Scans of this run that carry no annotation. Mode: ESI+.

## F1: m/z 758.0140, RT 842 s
#;M/Z;relative abundance %
1;758.012;100
2;756.485;25
3;568.169;23
4;420.874;34
5;352.897;35
6;275.280;22
7;226.952;85
8;216.921;77
9;215.148;24
10;175.136;46

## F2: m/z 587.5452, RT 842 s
#;M/Z;relative abundance %
1;587.544;100
2;585.445;10
3;315.003;9
4;308.999;8
5;256.962;9
6;247.993;11
7;176.067;11
8;148.963;9
9;132.988;13
10;101.086;9

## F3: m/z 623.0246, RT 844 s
#;M/Z;relative abundance %
1;558.021;63
2;540.011;100
3;477.994;52
4;475.996;29
5;415.963;17
6;413.977;22
7;226.953;59
8;216.928;44
9;158.962;30
10;125.989;19

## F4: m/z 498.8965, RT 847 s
#;M/Z;relative abundance %
1;497.390;8
2;451.274;6
3;325.067;5
4;251.029;9
5;247.988;17
6;226.952;79
7;222.007;5
8;179.027;5
9;158.962;100
10;101.072;7

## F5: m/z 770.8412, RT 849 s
#;M/Z;relative abundance %
1;566.886;2
2;498.893;3
3;450.984;1
4;430.912;14
5;363.937;2
6;362.925;34
7;228.953;2
8;227.951;5
9;226.951;100
10;158.963;21

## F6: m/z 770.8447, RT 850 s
#;M/Z;relative abundance %
1;498.905;2
2;430.912;18
3;363.928;2
4;362.927;26
5;294.938;6
6;228.955;2
7;227.954;4
8;226.951;100
9;218.916;2
10;158.963;20

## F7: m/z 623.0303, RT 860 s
#;M/Z;relative abundance %
1;623.032;100
2;558.016;28
3;540.006;79
4;477.986;39
5;475.994;14
6;455.988;19
7;415.974;14
8;413.977;14
9;393.971;20
10;351.959;14

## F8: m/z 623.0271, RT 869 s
#;M/Z;relative abundance %
1;623.033;100
2;558.018;25
3;541.011;11
4;540.006;91
5;477.990;33
6;475.995;18
7;455.988;16
8;415.973;15
9;413.977;14
10;393.970;21

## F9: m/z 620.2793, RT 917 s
#;M/Z;relative abundance %
1;558.016;30
2;541.009;11
3;540.006;100
4;477.988;37
5;475.993;25
6;455.988;21
7;415.973;14
8;413.976;14
9;393.969;21
10;351.961;10

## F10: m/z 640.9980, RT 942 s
#;M/Z;relative abundance %
1;618.274;61
2;602.035;100
3;582.249;62
4;581.266;61
5;560.087;72
6;522.231;60
7;209.093;59
8;129.103;66
9;127.040;75
10;110.079;66

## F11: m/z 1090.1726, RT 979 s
#;M/Z;relative abundance %
1;802.634;5
2;749.102;7
3;728.125;6
4;727.113;12
5;386.048;16
6;366.083;5
7;365.069;18
8;364.064;100
9;361.129;5
10;152.055;38

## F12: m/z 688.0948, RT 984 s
#;M/Z;relative abundance %
1;624.018;7
2;562.999;5
3;558.242;5
4;543.235;6
5;365.068;6
6;364.064;19
7;314.111;6
8;153.054;10
9;152.056;100
10;136.062;8

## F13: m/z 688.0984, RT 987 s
#;M/Z;relative abundance %
1;579.106;3
2;556.245;3
3;502.775;3
4;364.063;22
5;314.105;4
6;218.086;3
7;153.057;11
8;152.056;100
9;150.054;3
10;129.070;3

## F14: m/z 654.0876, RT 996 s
#;M/Z;relative abundance %
1;622.025;24
2;537.482;10
3;500.049;14
4;435.981;11
5;348.066;12
6;306.043;10
7;152.053;29
8;137.059;8
9;136.063;100
10;112.050;11

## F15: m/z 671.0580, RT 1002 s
#;M/Z;relative abundance %
1;453.138;7
2;430.125;7
3;395.057;8
4;349.030;6
5;348.020;11
6;347.025;100
7;249.044;7
8;152.057;53
9;136.061;10
10;112.052;9

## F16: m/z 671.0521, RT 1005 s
#;M/Z;relative abundance %
1;623.026;16
2;622.023;8
3;348.030;15
4;347.027;100
5;252.994;10
6;234.996;14
7;153.063;16
8;152.055;80
9;136.063;10
10;120.969;14

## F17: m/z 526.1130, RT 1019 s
#;M/Z;relative abundance %
1;460.793;7
2;428.723;9
3;376.074;12
4;314.114;34
5;278.090;10
6;260.081;8
7;224.070;10
8;204.050;8
9;194.067;20
10;152.058;100

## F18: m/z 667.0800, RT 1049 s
#;M/Z;relative abundance %
1;647.753;5
2;623.024;14
3;622.028;100
4;559.590;7
5;477.984;6
6;429.742;5
7;152.056;10
8;128.071;8

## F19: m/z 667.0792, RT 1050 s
#;M/Z;relative abundance %
1;624.035;11
2;623.046;12
3;622.030;100
4;564.726;6
5;541.023;6
6;540.072;5
7;539.997;6
8;489.849;6
9;457.087;7
10;152.065;11

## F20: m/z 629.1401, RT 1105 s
#;M/Z;relative abundance %
1;479.089;5
2;478.099;14
3;364.066;4
4;309.033;12
5;248.073;5
6;211.067;5
7;181.049;13
8;178.017;5
9;152.056;100
10;97.028;34

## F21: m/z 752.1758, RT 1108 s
#;M/Z;relative abundance %
1;622.026;27
2;315.112;20
3;314.107;100
4;259.087;14
5;230.059;10
6;227.067;11
7;194.066;10
8;163.059;10
9;152.057;63
10;136.060;15

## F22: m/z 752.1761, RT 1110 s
#;M/Z;relative abundance %
1;622.042;14
2;501.107;8
3;500.083;8
4;468.244;8
5;315.112;11
6;314.110;100
7;296.099;16
8;194.063;10
9;152.055;50
10;136.060;13

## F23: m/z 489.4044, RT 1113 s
#;M/Z;relative abundance %
1;446.359;8
2;445.355;26
3;444.350;100
4;370.290;6
5;213.048;6
6;189.090;6
7;159.027;5
8;129.101;6
9;120.081;6
10;107.085;7

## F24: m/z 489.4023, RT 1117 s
#;M/Z;relative abundance %
1;489.405;32
2;446.344;15
3;445.355;31
4;444.349;100
5;417.224;10
6;296.092;8
7;213.085;7
8;197.123;7
9;178.077;8
10;141.051;7

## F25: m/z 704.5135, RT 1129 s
#;M/Z;relative abundance %
1;565.506;10
2;564.510;42
3;563.506;100
4;562.497;11
5;561.491;43
6;326.280;6
7;314.259;7
8;313.279;7
9;137.132;10
10;109.100;7

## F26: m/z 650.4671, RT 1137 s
#;M/Z;relative abundance %
1;608.293;11
2;510.457;40
3;510.399;8
4;509.454;100
5;507.454;12
6;299.255;12
7;297.010;7
8;223.137;8
9;211.203;15
10;174.974;7

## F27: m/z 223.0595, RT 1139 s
#;M/Z;relative abundance %
1;209.012;29
2;208.025;22
3;207.033;100
4;195.001;20
5;192.005;21
6;191.000;39
7;166.130;18
8;163.080;22
9;120.959;21
10;101.074;20

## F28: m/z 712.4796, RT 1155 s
#;M/Z;relative abundance %
1;709.367;8
2;575.501;100
3;571.468;20
4;549.490;18
5;383.201;9
6;280.267;10
7;237.220;11
8;164.006;29
9;149.131;8
10;95.085;9

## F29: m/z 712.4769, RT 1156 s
#;M/Z;relative abundance %
1;712.485;8
2;669.443;6
3;575.501;100
4;573.487;10
5;572.484;6
6;571.468;19
7;237.222;10
8;164.008;26
9;121.102;6
10;120.964;9

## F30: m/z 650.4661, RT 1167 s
#;M/Z;relative abundance %
1;511.461;13
2;510.454;37
3;509.457;100
4;337.233;11
5;225.219;8
6;211.205;19
7;174.972;7
8;123.114;10
9;97.102;8
10;96.092;6

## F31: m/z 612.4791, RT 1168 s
#;M/Z;relative abundance %
1;358.257;26
2;342.251;15
3;341.245;33
4;340.247;100
5;323.231;15
6;322.235;74
7;209.188;42
8;132.068;21
9;114.054;43
10;97.104;13

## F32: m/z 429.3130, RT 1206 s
#;M/Z;relative abundance %
1;427.306;100
2;386.243;14
3;384.224;14
4;377.253;14
5;371.166;14
6;299.166;21
7;244.983;15
8;204.181;14
9;160.041;17
10;158.960;25

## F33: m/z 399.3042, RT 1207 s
#;M/Z;relative abundance %
1;399.307;100
2;397.298;11
3;336.223;17
4;329.191;9
5;291.170;14
6;235.095;9
7;234.110;10
8;149.061;9
9;147.001;13
10;132.986;9

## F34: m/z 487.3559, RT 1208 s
#;M/Z;relative abundance %
1;487.357;100
2;485.331;4
3;444.150;5
4;360.217;4
5;284.009;4
6;236.964;5
7;226.946;9
8;216.922;12
9;165.014;5
10;132.990;5

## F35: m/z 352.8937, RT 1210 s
#;M/Z;relative abundance %
1;351.236;100
2;351.165;38
3;280.158;42
4;277.102;37
5;270.079;37
6;261.176;37
7;216.914;43
8;173.095;40
9;158.962;70
10;141.950;39

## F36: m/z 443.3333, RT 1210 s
#;M/Z;relative abundance %
1;443.336;100
2;441.306;7
3;376.253;6
4;312.182;6
5;305.186;7
6;251.026;7
7;233.023;6
8;192.046;10
9;168.984;7
10;110.024;6

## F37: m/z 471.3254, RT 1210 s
#;M/Z;relative abundance %
1;471.330;100
2;344.228;9
3;333.066;9
4;302.206;7
5;267.099;7
6;213.113;7
7;172.975;7
8;155.112;7
9;140.904;9
10;132.987;8

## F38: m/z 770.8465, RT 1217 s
#;M/Z;relative abundance %
1;498.890;3
2;430.911;14
3;420.885;2
4;377.241;2
5;362.925;25
6;294.938;7
7;227.952;4
8;226.950;100
9;161.017;2
10;158.962;15

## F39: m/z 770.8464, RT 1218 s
#;M/Z;relative abundance %
1;566.899;2
2;432.916;2
3;430.910;16
4;363.927;2
5;362.925;17
6;294.941;6
7;251.026;2
8;227.949;2
9;226.952;100
10;158.962;14

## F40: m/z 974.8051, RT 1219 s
#;M/Z;relative abundance %
1;702.868;14
2;634.882;18
3;566.882;24
4;498.903;32
5;430.914;84
6;362.928;61
7;294.938;13
8;227.955;8
9;226.951;100
10;158.963;15

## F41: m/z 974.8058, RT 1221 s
#;M/Z;relative abundance %
1;634.873;14
2;566.890;27
3;498.899;25
4;431.917;9
5;430.913;100
6;362.926;72
7;294.942;15
8;227.950;6
9;226.950;86
10;158.962;11

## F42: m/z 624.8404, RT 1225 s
#;M/Z;relative abundance %
1;623.033;21
2;622.028;100
3;558.018;4
4;540.004;12
5;477.985;3
6;475.994;3
7;393.967;3
8;226.951;8
9;216.921;5
10;158.963;5

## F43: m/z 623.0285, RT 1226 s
#;M/Z;relative abundance %
1;623.034;100
2;558.013;25
3;540.006;97
4;477.994;17
5;475.995;20
6;455.985;20
7;413.978;16
8;393.970;16
9;226.951;19
10;216.922;26

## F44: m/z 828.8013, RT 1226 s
#;M/Z;relative abundance %
1;760.474;10
2;420.878;25
3;362.925;18
4;354.897;12
5;352.897;25
6;226.952;100
7;216.922;27
8;200.952;11
9;158.963;11
10;99.041;8

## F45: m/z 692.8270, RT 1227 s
#;M/Z;relative abundance %
1;552.508;21
2;551.504;15
3;550.491;43
4;549.484;91
5;352.894;22
6;239.233;17
7;226.950;100
8;218.923;29
9;216.919;38
10;158.965;30

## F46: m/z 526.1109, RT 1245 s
#;M/Z;relative abundance %
1;513.285;9
2;488.226;11
3;425.199;11
4;376.661;10
5;298.996;10
6;253.094;10
7;219.104;12
8;213.015;17
9;205.042;10
10;152.056;100

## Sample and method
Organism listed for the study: Colostethus panamansis
MS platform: maXis
Study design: Bacterial isolates cultured from the skin of Panamanian rocket frogs were extracted and profiled by LC-MS/MS to map metabolites onto a 3D frog model. Isolates come from dorsal and ventral body regions of four frogs. Controls include an R2A medium blank and pure compounds.
Medium: R2A broth
Setting: ventral skin
Extract: ethyl acetate
Title: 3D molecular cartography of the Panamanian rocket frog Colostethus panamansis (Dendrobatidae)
